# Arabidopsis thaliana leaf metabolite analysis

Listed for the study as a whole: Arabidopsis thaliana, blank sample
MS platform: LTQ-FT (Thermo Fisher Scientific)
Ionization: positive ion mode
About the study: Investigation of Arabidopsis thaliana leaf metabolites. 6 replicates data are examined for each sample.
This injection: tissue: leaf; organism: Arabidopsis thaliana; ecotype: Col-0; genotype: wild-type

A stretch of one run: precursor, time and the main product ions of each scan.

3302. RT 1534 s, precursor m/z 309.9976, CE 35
| m/z | rel. int. |
|---|---|
| 282.011 | 100 |
| 267.894 | 80 |
| 246.085 | 75 |
| 244.078 | 48 |
| 245.063 | 25 |
| 281.227 | 24 |
| 204.012 | 22 |
| 247.051 | 17 |
| 202.081 | 15 |
| 283.103 | 12 |
| 267.076 | 11 |
| 209.105 | 11 |
| 279.923 | 8 |
| 208.138 | 8 |
| 177.139 | 7 |
| 269.057 | 5 |
| 203.113 | 5 |
| 265.887 | 4 |

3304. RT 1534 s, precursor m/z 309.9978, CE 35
| m/z | rel. int. |
|---|---|
| 282.020 | 100 |
| 246.161 | 61 |
| 267.933 | 56 |
| 244.036 | 32 |
| 245.070 | 23 |
| 203.975 | 21 |
| 281.124 | 21 |
| 247.168 | 17 |
| 202.028 | 12 |
| 267.214 | 11 |
| 283.047 | 10 |
| 209.127 | 10 |
| 177.107 | 7 |
| 210.126 | 6 |
| 208.015 | 5 |
| 268.971 | 5 |
| 239.984 | 5 |

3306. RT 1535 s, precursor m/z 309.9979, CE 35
| m/z | rel. int. |
|---|---|
| 281.985 | 100 |
| 246.082 | 60 |
| 267.932 | 53 |
| 244.062 | 36 |
| 245.174 | 24 |
| 204.064 | 22 |
| 247.187 | 18 |
| 201.979 | 12 |
| 283.095 | 11 |
| 280.983 | 11 |
| 209.105 | 10 |
| 177.146 | 8 |
| 267.090 | 8 |
| 279.942 | 7 |
| 208.189 | 6 |
| 268.985 | 5 |
| 174.990 | 5 |
| 211.085 | 4 |

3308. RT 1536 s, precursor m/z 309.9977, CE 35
| m/z | rel. int. |
|---|---|
| 281.989 | 100 |
| 267.955 | 66 |
| 246.085 | 65 |
| 244.155 | 31 |
| 204.034 | 22 |
| 245.077 | 20 |
| 281.244 | 19 |
| 247.068 | 17 |
| 202.038 | 11 |
| 283.094 | 11 |
| 267.120 | 8 |
| 209.073 | 8 |
| 269.031 | 8 |
| 177.178 | 7 |
| 208.144 | 7 |
| 210.112 | 5 |
| 240.027 | 4 |
| 211.168 | 4 |

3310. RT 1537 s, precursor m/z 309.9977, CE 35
| m/z | rel. int. |
|---|---|
| 281.989 | 100 |
| 246.082 | 71 |
| 267.940 | 63 |
| 244.061 | 36 |
| 245.077 | 21 |
| 204.039 | 21 |
| 281.222 | 21 |
| 247.069 | 20 |
| 202.047 | 15 |
| 209.237 | 11 |
| 283.079 | 11 |
| 267.153 | 9 |
| 280.026 | 7 |
| 177.075 | 6 |
| 208.140 | 6 |
| 211.150 | 6 |
| 210.125 | 5 |
| 203.017 | 5 |

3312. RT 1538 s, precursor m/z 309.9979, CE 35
| m/z | rel. int. |
|---|---|
| 281.965 | 100 |
| 246.089 | 64 |
| 267.933 | 59 |
| 244.057 | 43 |
| 245.148 | 25 |
| 204.040 | 23 |
| 247.163 | 19 |
| 201.944 | 16 |
| 280.979 | 15 |
| 267.101 | 11 |
| 283.006 | 11 |
| 209.177 | 9 |
| 210.085 | 8 |
| 208.080 | 8 |
| 279.910 | 8 |
| 177.014 | 7 |
| 269.043 | 5 |
| 175.035 | 5 |

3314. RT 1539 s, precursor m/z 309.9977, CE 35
| m/z | rel. int. |
|---|---|
| 281.950 | 100 |
| 267.923 | 68 |
| 246.072 | 61 |
| 243.993 | 33 |
| 203.976 | 24 |
| 245.049 | 21 |
| 247.144 | 18 |
| 280.956 | 13 |
| 282.925 | 12 |
| 201.931 | 11 |
| 209.201 | 9 |
| 177.018 | 7 |
| 267.000 | 7 |
| 208.124 | 5 |
| 240.004 | 4 |
| 210.145 | 4 |
| 268.973 | 4 |

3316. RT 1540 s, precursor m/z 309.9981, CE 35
| m/z | rel. int. |
|---|---|
| 281.993 | 100 |
| 246.006 | 68 |
| 267.957 | 60 |
| 244.016 | 31 |
| 245.010 | 24 |
| 204.035 | 21 |
| 247.004 | 17 |
| 281.225 | 16 |
| 202.055 | 16 |
| 267.273 | 11 |
| 283.091 | 11 |
| 177.099 | 9 |
| 209.041 | 7 |
| 268.984 | 6 |
| 208.149 | 5 |
| 240.061 | 4 |

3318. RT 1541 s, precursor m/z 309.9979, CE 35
| m/z | rel. int. |
|---|---|
| 282.072 | 100 |
| 246.063 | 87 |
| 267.965 | 64 |
| 244.061 | 40 |
| 281.310 | 28 |
| 245.044 | 24 |
| 204.086 | 23 |
| 247.092 | 22 |
| 202.029 | 16 |
| 283.100 | 12 |
| 267.132 | 10 |
| 209.242 | 9 |
| 177.103 | 8 |
| 210.081 | 7 |
| 175.118 | 6 |
| 269.077 | 6 |
| 208.128 | 6 |
| 211.121 | 5 |

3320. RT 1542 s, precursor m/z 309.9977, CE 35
| m/z | rel. int. |
|---|---|
| 282.031 | 100 |
| 246.087 | 61 |
| 267.979 | 59 |
| 243.961 | 41 |
| 245.220 | 28 |
| 204.103 | 23 |
| 281.144 | 17 |
| 247.161 | 16 |
| 201.994 | 12 |
| 209.130 | 12 |
| 280.047 | 11 |
| 283.132 | 10 |
| 267.178 | 10 |
| 208.091 | 7 |
| 175.077 | 7 |
| 177.048 | 7 |
| 210.236 | 6 |
| 268.936 | 5 |

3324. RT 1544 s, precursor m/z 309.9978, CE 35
| m/z | rel. int. |
|---|---|
| 281.993 | 100 |
| 267.946 | 59 |
| 245.999 | 57 |
| 244.036 | 37 |
| 245.012 | 19 |
| 247.172 | 17 |
| 203.988 | 17 |
| 281.002 | 13 |
| 283.071 | 11 |
| 202.083 | 9 |
| 177.095 | 8 |
| 209.139 | 8 |
| 268.997 | 7 |
| 266.990 | 6 |
| 208.158 | 6 |
| 203.142 | 5 |
| 210.093 | 5 |
| 175.132 | 5 |

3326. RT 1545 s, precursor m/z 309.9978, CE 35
| m/z | rel. int. |
|---|---|
| 282.012 | 100 |
| 246.075 | 63 |
| 267.939 | 62 |
| 244.112 | 41 |
| 281.173 | 22 |
| 204.046 | 22 |
| 245.108 | 21 |
| 202.054 | 17 |
| 247.040 | 16 |
| 280.079 | 10 |
| 283.089 | 10 |
| 267.051 | 10 |
| 209.049 | 9 |
| 208.080 | 8 |
| 177.208 | 6 |
| 210.032 | 6 |
| 211.134 | 5 |
| 175.120 | 5 |

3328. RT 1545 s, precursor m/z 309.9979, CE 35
| m/z | rel. int. |
|---|---|
| 281.951 | 100 |
| 246.096 | 63 |
| 267.993 | 63 |
| 244.018 | 31 |
| 203.981 | 27 |
| 245.185 | 21 |
| 247.052 | 14 |
| 201.978 | 13 |
| 281.000 | 11 |
| 283.031 | 10 |
| 177.083 | 9 |
| 267.070 | 9 |
| 209.205 | 8 |
| 268.945 | 5 |
| 203.037 | 5 |
| 265.927 | 5 |
| 208.093 | 4 |

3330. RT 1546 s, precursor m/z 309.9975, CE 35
| m/z | rel. int. |
|---|---|
| 282.029 | 100 |
| 246.041 | 64 |
| 267.915 | 63 |
| 244.024 | 37 |
| 204.096 | 26 |
| 245.064 | 25 |
| 247.011 | 20 |
| 202.042 | 16 |
| 281.027 | 16 |
| 282.979 | 12 |
| 267.170 | 9 |
| 209.043 | 9 |
| 177.119 | 8 |
| 174.891 | 6 |
| 280.010 | 6 |
| 266.087 | 5 |
| 208.134 | 5 |
| 268.898 | 5 |

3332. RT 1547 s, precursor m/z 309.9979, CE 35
| m/z | rel. int. |
|---|---|
| 281.981 | 100 |
| 267.809 | 69 |
| 246.036 | 61 |
| 244.058 | 39 |
| 245.057 | 26 |
| 203.990 | 25 |
| 247.062 | 18 |
| 283.125 | 13 |
| 202.025 | 13 |
| 280.979 | 12 |
| 209.101 | 9 |
| 176.995 | 9 |
| 269.022 | 6 |
| 210.113 | 6 |
| 175.175 | 5 |
| 203.005 | 4 |
| 280.001 | 4 |
| 208.162 | 4 |

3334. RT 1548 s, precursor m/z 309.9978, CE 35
| m/z | rel. int. |
|---|---|
| 282.030 | 100 |
| 246.051 | 57 |
| 267.994 | 56 |
| 244.059 | 34 |
| 245.052 | 20 |
| 204.042 | 19 |
| 202.048 | 16 |
| 247.138 | 15 |
| 283.090 | 13 |
| 281.031 | 11 |
| 267.089 | 9 |
| 209.058 | 9 |
| 177.133 | 7 |
| 268.968 | 6 |
| 211.109 | 5 |
| 208.012 | 5 |
| 210.159 | 4 |
| 174.995 | 4 |

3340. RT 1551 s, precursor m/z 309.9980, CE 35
| m/z | rel. int. |
|---|---|
| 281.973 | 100 |
| 246.019 | 65 |
| 267.913 | 64 |
| 244.043 | 37 |
| 203.947 | 23 |
| 245.027 | 21 |
| 247.138 | 16 |
| 201.960 | 14 |
| 280.984 | 12 |
| 283.098 | 12 |
| 209.179 | 8 |
| 177.051 | 8 |
| 266.966 | 7 |
| 175.095 | 6 |
| 208.087 | 6 |
| 268.898 | 5 |
| 279.985 | 5 |
| 210.153 | 5 |

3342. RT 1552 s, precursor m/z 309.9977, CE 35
| m/z | rel. int. |
|---|---|
| 282.010 | 100 |
| 267.917 | 59 |
| 246.124 | 53 |
| 244.002 | 36 |
| 245.172 | 23 |
| 203.992 | 20 |
| 247.116 | 16 |
| 201.948 | 14 |
| 281.058 | 13 |
| 283.088 | 11 |
| 279.912 | 10 |
| 209.137 | 9 |
| 266.928 | 7 |
| 176.949 | 7 |
| 175.081 | 6 |
| 208.206 | 6 |
| 268.977 | 6 |
| 180.179 | 5 |

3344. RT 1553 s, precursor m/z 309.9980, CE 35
| m/z | rel. int. |
|---|---|
| 281.978 | 100 |
| 267.948 | 66 |
| 246.012 | 65 |
| 243.986 | 32 |
| 245.064 | 26 |
| 203.993 | 21 |
| 247.064 | 20 |
| 281.036 | 17 |
| 201.989 | 12 |
| 209.225 | 10 |
| 283.100 | 9 |
| 269.021 | 8 |
| 267.128 | 7 |
| 208.114 | 6 |
| 176.985 | 6 |
| 279.823 | 6 |
| 175.089 | 5 |
| 210.118 | 5 |

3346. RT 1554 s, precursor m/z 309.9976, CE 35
| m/z | rel. int. |
|---|---|
| 281.977 | 100 |
| 246.066 | 65 |
| 267.909 | 56 |
| 244.023 | 39 |
| 245.024 | 22 |
| 204.079 | 21 |
| 247.086 | 17 |
| 202.120 | 12 |
| 280.939 | 12 |
| 267.106 | 10 |
| 209.137 | 10 |
| 177.084 | 10 |
| 283.015 | 8 |
| 269.022 | 7 |
| 279.985 | 7 |
| 175.055 | 5 |
| 208.137 | 5 |
| 203.124 | 5 |

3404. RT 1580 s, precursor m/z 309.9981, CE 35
| m/z | rel. int. |
|---|---|
| 281.984 | 100 |
| 246.070 | 68 |
| 267.963 | 62 |
| 244.045 | 35 |
| 245.038 | 23 |
| 203.977 | 20 |
| 247.108 | 18 |
| 201.998 | 14 |
| 280.967 | 13 |
| 283.108 | 9 |
| 177.161 | 8 |
| 209.154 | 8 |
| 266.979 | 7 |
| 279.979 | 7 |
| 210.207 | 7 |
| 268.870 | 5 |
| 265.942 | 5 |
| 208.129 | 4 |

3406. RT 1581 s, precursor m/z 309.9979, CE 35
| m/z | rel. int. |
|---|---|
| 282.017 | 100 |
| 246.014 | 66 |
| 267.978 | 56 |
| 244.041 | 36 |
| 245.140 | 20 |
| 204.086 | 18 |
| 247.029 | 17 |
| 281.006 | 13 |
| 202.002 | 13 |
| 283.012 | 12 |
| 267.255 | 11 |
| 209.200 | 10 |
| 268.959 | 7 |
| 177.078 | 6 |
| 208.121 | 6 |
| 210.109 | 6 |
| 280.049 | 4 |
| 175.118 | 4 |

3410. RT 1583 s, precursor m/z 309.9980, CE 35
| m/z | rel. int. |
|---|---|
| 282.035 | 100 |
| 267.939 | 65 |
| 246.070 | 65 |
| 244.044 | 37 |
| 245.039 | 21 |
| 204.022 | 19 |
| 281.114 | 18 |
| 247.138 | 16 |
| 283.169 | 15 |
| 202.003 | 11 |
| 266.961 | 8 |
| 209.048 | 8 |
| 208.125 | 7 |
| 210.133 | 6 |
| 280.033 | 6 |
| 177.154 | 6 |
| 268.987 | 6 |
| 175.007 | 5 |

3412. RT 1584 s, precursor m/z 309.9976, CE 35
| m/z | rel. int. |
|---|---|
| 281.974 | 100 |
| 246.116 | 62 |
| 267.945 | 59 |
| 244.058 | 36 |
| 245.067 | 22 |
| 203.982 | 20 |
| 281.020 | 15 |
| 247.141 | 14 |
| 201.947 | 12 |
| 209.142 | 11 |
| 267.074 | 9 |
| 283.105 | 8 |
| 177.122 | 8 |
| 279.971 | 6 |
| 268.959 | 6 |
| 203.231 | 6 |
| 208.101 | 6 |
| 174.903 | 5 |

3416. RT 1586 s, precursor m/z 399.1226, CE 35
| m/z | rel. int. |
|---|---|
| 237.052 | 100 |

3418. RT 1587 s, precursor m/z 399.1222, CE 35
| m/z | rel. int. |
|---|---|
| 237.034 | 100 |
| 160.156 | 14 |

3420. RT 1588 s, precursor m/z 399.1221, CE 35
| m/z | rel. int. |
|---|---|
| 237.075 | 100 |
| 160.147 | 16 |

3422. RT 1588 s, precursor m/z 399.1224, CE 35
| m/z | rel. int. |
|---|---|
| 237.051 | 100 |
| 160.137 | 15 |

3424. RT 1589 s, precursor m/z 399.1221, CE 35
| m/z | rel. int. |
|---|---|
| 237.053 | 100 |
| 160.153 | 14 |

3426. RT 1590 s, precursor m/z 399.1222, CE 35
| m/z | rel. int. |
|---|---|
| 237.041 | 100 |
| 160.185 | 14 |

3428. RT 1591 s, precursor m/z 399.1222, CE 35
| m/z | rel. int. |
|---|---|
| 237.071 | 100 |

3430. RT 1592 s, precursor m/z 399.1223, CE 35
| m/z | rel. int. |
|---|---|
| 237.025 | 100 |
| 160.194 | 16 |

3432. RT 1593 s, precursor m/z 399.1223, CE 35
| m/z | rel. int. |
|---|---|
| 237.046 | 100 |
| 160.204 | 16 |

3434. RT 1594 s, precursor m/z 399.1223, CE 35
| m/z | rel. int. |
|---|---|
| 237.027 | 100 |
| 160.148 | 15 |

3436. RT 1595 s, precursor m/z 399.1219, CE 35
| m/z | rel. int. |
|---|---|
| 237.028 | 100 |
| 160.118 | 15 |

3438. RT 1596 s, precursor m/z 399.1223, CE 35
| m/z | rel. int. |
|---|---|
| 237.030 | 100 |
| 160.111 | 15 |

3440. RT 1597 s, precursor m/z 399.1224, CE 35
| m/z | rel. int. |
|---|---|
| 237.061 | 100 |
| 160.126 | 16 |

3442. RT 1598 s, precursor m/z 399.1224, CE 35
| m/z | rel. int. |
|---|---|
| 237.031 | 100 |
| 160.104 | 14 |

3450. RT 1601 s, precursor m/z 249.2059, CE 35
| m/z | rel. int. |
|---|---|
| 173.000 | 100 |
| 115.083 | 27 |
| 117.116 | 12 |
| 175.102 | 7 |
| 231.120 | 6 |
| 174.080 | 5 |

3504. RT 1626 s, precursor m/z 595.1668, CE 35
| m/z | rel. int. |
|---|---|
| 432.969 | 100 |
| 287.046 | 28 |
| 434.076 | 9 |

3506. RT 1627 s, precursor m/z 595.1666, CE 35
| m/z | rel. int. |
|---|---|
| 432.964 | 100 |
| 287.047 | 29 |
| 434.068 | 8 |

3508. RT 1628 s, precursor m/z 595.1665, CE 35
| m/z | rel. int. |
|---|---|
| 432.919 | 100 |
| 287.061 | 27 |
| 434.031 | 10 |

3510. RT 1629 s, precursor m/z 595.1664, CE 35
| m/z | rel. int. |
|---|---|
| 433.017 | 100 |
| 287.165 | 28 |
| 434.021 | 8 |

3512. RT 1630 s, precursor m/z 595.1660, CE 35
| m/z | rel. int. |
|---|---|
| 432.982 | 100 |
| 287.035 | 30 |
| 434.026 | 8 |

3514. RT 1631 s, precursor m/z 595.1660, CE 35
| m/z | rel. int. |
|---|---|
| 432.983 | 100 |
| 287.128 | 28 |
| 433.989 | 8 |

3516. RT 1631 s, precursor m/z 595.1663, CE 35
| m/z | rel. int. |
|---|---|
| 432.954 | 100 |
| 287.049 | 29 |
| 434.035 | 8 |

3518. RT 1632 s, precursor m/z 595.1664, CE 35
| m/z | rel. int. |
|---|---|
| 433.018 | 100 |
| 287.032 | 28 |
| 433.995 | 9 |

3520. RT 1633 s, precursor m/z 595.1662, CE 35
| m/z | rel. int. |
|---|---|
| 432.946 | 100 |
| 287.032 | 28 |
| 434.078 | 7 |

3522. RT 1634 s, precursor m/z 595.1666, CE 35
| m/z | rel. int. |
|---|---|
| 433.018 | 100 |
| 287.074 | 28 |
| 434.035 | 9 |

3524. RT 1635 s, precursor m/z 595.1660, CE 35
| m/z | rel. int. |
|---|---|
| 432.951 | 100 |
| 287.086 | 26 |
| 434.069 | 9 |

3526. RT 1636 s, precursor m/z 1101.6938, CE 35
| m/z | rel. int. |
|---|---|
| 665.274 | 100 |
| 1043.407 | 38 |
| 666.206 | 26 |
| 1083.521 | 24 |
| 647.205 | 24 |
| 485.323 | 15 |
| 892.474 | 14 |
| 486.309 | 11 |
| 1044.422 | 10 |
| 1084.611 | 10 |
| 607.277 | 10 |
| 891.470 | 7 |
| 339.192 | 6 |
| 648.357 | 6 |
| 632.365 | 6 |
| 504.237 | 6 |
| 834.282 | 5 |
| 745.348 | 5 |

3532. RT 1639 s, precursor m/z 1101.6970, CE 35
| m/z | rel. int. |
|---|---|
| 665.263 | 100 |
| 1043.404 | 36 |
| 666.308 | 31 |
| 1083.504 | 26 |
| 647.327 | 18 |
| 486.270 | 13 |
| 485.319 | 12 |
| 607.344 | 11 |
| 892.358 | 11 |
| 1084.677 | 10 |
| 1044.557 | 10 |
| 891.464 | 7 |
| 339.227 | 6 |
| 834.136 | 5 |
| 648.302 | 5 |
| 1075.678 | 4 |

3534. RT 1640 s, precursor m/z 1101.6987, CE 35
| m/z | rel. int. |
|---|---|
| 665.289 | 100 |
| 1043.325 | 36 |
| 666.363 | 29 |
| 1083.557 | 20 |
| 647.302 | 19 |
| 892.380 | 16 |
| 1084.456 | 12 |
| 485.253 | 11 |
| 486.247 | 11 |
| 607.235 | 9 |
| 1044.429 | 8 |
| 745.395 | 7 |
| 536.224 | 6 |
| 648.392 | 5 |
| 834.456 | 5 |
| 632.219 | 4 |
| 891.412 | 4 |

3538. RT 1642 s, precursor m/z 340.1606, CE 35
| m/z | rel. int. |
|---|---|
| 304.918 | 100 |
| 230.966 | 35 |
| 286.993 | 20 |
| 304.230 | 17 |
| 249.057 | 11 |
| 305.865 | 9 |

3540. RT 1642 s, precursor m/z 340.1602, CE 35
| m/z | rel. int. |
|---|---|
| 304.816 | 100 |
| 230.943 | 30 |
| 287.006 | 17 |
| 249.116 | 11 |
| 305.811 | 8 |

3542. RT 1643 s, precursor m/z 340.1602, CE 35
| m/z | rel. int. |
|---|---|
| 304.865 | 100 |
| 230.956 | 28 |
| 287.011 | 18 |
| 248.908 | 10 |
| 306.021 | 10 |

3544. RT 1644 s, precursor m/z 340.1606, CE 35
| m/z | rel. int. |
|---|---|
| 304.857 | 100 |
| 230.985 | 31 |
| 287.039 | 20 |
| 249.104 | 9 |
| 305.988 | 9 |

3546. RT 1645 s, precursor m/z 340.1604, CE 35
| m/z | rel. int. |
|---|---|
| 304.893 | 100 |
| 230.988 | 32 |
| 286.995 | 19 |
| 304.288 | 14 |
| 248.982 | 12 |
| 305.874 | 11 |

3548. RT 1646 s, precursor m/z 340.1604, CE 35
| m/z | rel. int. |
|---|---|
| 304.856 | 100 |
| 230.976 | 30 |
| 286.997 | 16 |
| 306.018 | 11 |
| 249.161 | 9 |

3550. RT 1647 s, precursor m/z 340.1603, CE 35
| m/z | rel. int. |
|---|---|
| 304.849 | 100 |
| 230.946 | 30 |
| 286.989 | 15 |
| 305.952 | 9 |
| 249.000 | 9 |

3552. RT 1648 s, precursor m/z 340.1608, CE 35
| m/z | rel. int. |
|---|---|
| 304.922 | 100 |
| 230.973 | 33 |
| 287.005 | 20 |
| 304.218 | 17 |
| 249.108 | 10 |
| 306.019 | 9 |

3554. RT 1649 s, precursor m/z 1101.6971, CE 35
| m/z | rel. int. |
|---|---|
| 665.237 | 100 |
| 1043.281 | 40 |
| 666.299 | 28 |
| 1083.571 | 25 |
| 647.260 | 24 |
| 892.466 | 15 |
| 485.292 | 11 |
| 1084.541 | 10 |
| 486.228 | 10 |
| 607.238 | 9 |
| 648.356 | 8 |
| 1044.428 | 7 |
| 891.547 | 7 |
| 339.127 | 5 |
| 504.229 | 5 |
| 745.379 | 5 |
| 834.556 | 4 |
| 514.384 | 4 |

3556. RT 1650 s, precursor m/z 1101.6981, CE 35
| m/z | rel. int. |
|---|---|
| 665.252 | 100 |
| 1043.439 | 31 |
| 666.375 | 25 |
| 647.225 | 23 |
| 1083.600 | 20 |
| 1084.683 | 13 |
| 892.373 | 12 |
| 485.302 | 11 |
| 486.236 | 10 |
| 607.273 | 9 |
| 648.244 | 9 |
| 1044.536 | 8 |
| 339.160 | 7 |
| 834.230 | 5 |
| 632.290 | 4 |
| 504.415 | 4 |

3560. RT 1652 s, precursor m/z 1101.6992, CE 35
| m/z | rel. int. |
|---|---|
| 665.269 | 100 |
| 666.223 | 29 |
| 1043.415 | 27 |
| 647.296 | 22 |
| 1083.598 | 22 |
| 892.368 | 12 |
| 1084.664 | 12 |
| 485.325 | 11 |
| 607.347 | 8 |
| 1044.398 | 7 |
| 486.358 | 6 |
| 648.302 | 6 |
| 339.280 | 5 |
| 632.348 | 5 |
| 859.478 | 4 |
| 988.306 | 4 |

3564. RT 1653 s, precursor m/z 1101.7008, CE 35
| m/z | rel. int. |
|---|---|
| 665.282 | 100 |
| 1043.443 | 34 |
| 666.272 | 27 |
| 1083.589 | 27 |
| 647.248 | 22 |
| 892.419 | 15 |
| 485.275 | 12 |
| 1084.545 | 11 |
| 486.279 | 11 |
| 607.237 | 10 |
| 1044.545 | 7 |
| 648.237 | 6 |
| 891.548 | 5 |
| 745.325 | 4 |
| 859.473 | 4 |

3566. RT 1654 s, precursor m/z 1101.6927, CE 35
| m/z | rel. int. |
|---|---|
| 665.249 | 100 |
| 1043.464 | 29 |
| 666.327 | 23 |
| 1083.566 | 23 |
| 647.326 | 19 |
| 485.464 | 16 |
| 892.433 | 13 |
| 1044.478 | 10 |
| 1084.712 | 10 |
| 648.371 | 7 |
| 607.334 | 7 |
| 486.278 | 7 |
| 891.515 | 6 |
| 339.228 | 5 |
| 632.368 | 4 |
| 834.520 | 4 |
| 745.334 | 4 |

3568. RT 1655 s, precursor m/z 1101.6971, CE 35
| m/z | rel. int. |
|---|---|
| 665.279 | 100 |
| 1043.424 | 34 |
| 1083.551 | 25 |
| 666.234 | 24 |
| 647.289 | 20 |
| 892.378 | 17 |
| 485.269 | 13 |
| 1084.564 | 13 |
| 486.266 | 10 |
| 607.403 | 9 |
| 648.461 | 9 |
| 1044.481 | 8 |
| 859.417 | 5 |
| 339.262 | 4 |
| 745.311 | 4 |
| 632.231 | 4 |

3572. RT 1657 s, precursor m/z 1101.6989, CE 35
| m/z | rel. int. |
|---|---|
| 665.231 | 100 |
| 1043.454 | 38 |
| 1083.558 | 25 |
| 666.299 | 23 |
| 647.264 | 22 |
| 892.435 | 16 |
| 1084.614 | 14 |
| 485.346 | 12 |
| 486.354 | 11 |
| 607.307 | 11 |
| 1044.569 | 10 |
| 632.407 | 6 |
| 648.429 | 6 |
| 891.308 | 5 |
| 536.126 | 4 |

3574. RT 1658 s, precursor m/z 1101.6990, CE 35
| m/z | rel. int. |
|---|---|
| 665.237 | 100 |
| 1043.339 | 34 |
| 1083.565 | 26 |
| 647.248 | 23 |
| 666.353 | 22 |
| 485.288 | 14 |
| 892.529 | 12 |
| 1084.581 | 10 |
| 607.290 | 10 |
| 1044.421 | 9 |
| 486.173 | 7 |
| 834.295 | 7 |
| 648.307 | 6 |
| 891.540 | 6 |
| 339.199 | 6 |
| 504.371 | 5 |
| 859.278 | 4 |

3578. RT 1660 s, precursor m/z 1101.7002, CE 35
| m/z | rel. int. |
|---|---|
| 665.281 | 100 |
| 1043.454 | 31 |
| 1083.596 | 24 |
| 666.206 | 24 |
| 647.281 | 22 |
| 1084.641 | 14 |
| 485.217 | 11 |
| 892.508 | 11 |
| 607.284 | 10 |
| 1044.470 | 9 |
| 486.254 | 9 |
| 891.869 | 8 |
| 834.177 | 7 |
| 504.398 | 6 |
| 339.205 | 6 |
| 859.423 | 6 |
| 648.351 | 5 |

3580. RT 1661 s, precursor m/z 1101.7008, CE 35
| m/z | rel. int. |
|---|---|
| 665.262 | 100 |
| 1043.405 | 36 |
| 666.314 | 26 |
| 1083.555 | 24 |
| 647.300 | 23 |
| 485.324 | 14 |
| 1084.632 | 11 |
| 892.432 | 11 |
| 486.349 | 11 |
| 607.371 | 10 |
| 1044.475 | 9 |
| 648.256 | 6 |
| 834.338 | 6 |
| 891.741 | 5 |
| 339.135 | 4 |

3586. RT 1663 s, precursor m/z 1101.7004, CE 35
| m/z | rel. int. |
|---|---|
| 665.238 | 100 |
| 1043.430 | 32 |
| 666.327 | 24 |
| 647.267 | 20 |
| 1083.573 | 20 |
| 892.444 | 16 |
| 485.243 | 11 |
| 486.282 | 11 |
| 1084.606 | 10 |
| 607.326 | 10 |
| 1044.547 | 6 |
| 648.380 | 6 |
| 504.203 | 5 |
| 339.219 | 5 |
| 745.198 | 4 |
| 891.380 | 4 |

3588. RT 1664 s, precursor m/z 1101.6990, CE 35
| m/z | rel. int. |
|---|---|
| 665.314 | 100 |
| 1043.443 | 39 |
| 1083.604 | 27 |
| 666.283 | 24 |
| 647.268 | 21 |
| 485.330 | 14 |
| 892.361 | 14 |
| 1084.625 | 14 |
| 607.232 | 10 |
| 486.271 | 8 |
| 648.315 | 8 |
| 891.472 | 7 |
| 339.191 | 6 |
| 632.362 | 5 |
| 1044.599 | 5 |
| 504.229 | 5 |
| 834.407 | 4 |
| 988.480 | 4 |

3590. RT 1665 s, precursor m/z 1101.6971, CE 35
| m/z | rel. int. |
|---|---|
| 665.227 | 100 |
| 1043.438 | 33 |
| 1083.575 | 26 |
| 666.241 | 25 |
| 647.310 | 21 |
| 485.322 | 16 |
| 892.324 | 14 |
| 1084.651 | 14 |
| 607.361 | 10 |
| 486.337 | 8 |
| 648.269 | 6 |
| 834.347 | 6 |
| 891.311 | 5 |
| 632.346 | 5 |
| 339.046 | 4 |
